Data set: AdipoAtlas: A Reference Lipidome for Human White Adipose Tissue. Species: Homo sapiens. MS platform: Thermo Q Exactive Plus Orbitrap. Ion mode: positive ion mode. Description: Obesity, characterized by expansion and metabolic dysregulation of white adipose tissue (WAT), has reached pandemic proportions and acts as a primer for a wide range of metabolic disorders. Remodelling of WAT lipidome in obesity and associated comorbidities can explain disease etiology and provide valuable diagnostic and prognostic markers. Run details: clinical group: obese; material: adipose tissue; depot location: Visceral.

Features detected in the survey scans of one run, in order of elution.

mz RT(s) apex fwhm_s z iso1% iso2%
223.192 30 1.6e6 2 - - -
145.986 32 5.5e5 23 - - -
214.095 32 8.5e5 20 - - -
210.058 33 1.2e6 58 - - -
149.023 43 5.6e5 17 - - -
214.084 46 6.8e5 21 - - -
125.986 46 1.5e6 24 - - -
167.013 46 1.0e6 19 - - -
288.922 46 6.5e5 21 - - -
103.956 47 1.2e6 9 - - -
220.935 48 5.4e5 21 - - -
121.966 51 6.8e5 3 - - -
167.013 52 9.2e5 3 - - -
300.202 55 1.7e6 2 - - -
613.359 57 8.5e5 7 - - -
498.310 57 2.6e6 7 - - -
468.959 57 2.3e6 8 3 59 -
483.969 57 1.9e6 9 - - -
454.284 57 1.7e6 7 3 68 -
525.307 57 1.1e6 8 - - -
470.611 57 8.4e5 6 - - -
513.654 57 7.2e5 7 - - -
528.330 57 7.1e5 7 - - -
315.204 57 6.9e5 9 - - -
481.782 57 6.9e5 8 - - -
342.869 57 6.1e5 5 - - -
529.807 57 6.1e5 4 - - -
439.943 57 5.6e5 6 - - -
628.382 58 5.7e6 7 2 60 -
562.343 58 5.5e6 8 2 60 -
512.986 58 1.9e6 8 3 88 -
556.860 58 1.9e6 4 - - -
608.847 58 1.8e6 5 2 52 -
586.834 58 1.7e6 5 - - -
474.793 58 1.5e6 7 - - -
284.910 58 1.3e6 5 - - -
215.100 58 1.0e6 7 - - -
206.894 58 7.5e5 4 - - -
738.448 58 7.3e5 7 2 63 -
578.338 58 7.1e5 8 - - -
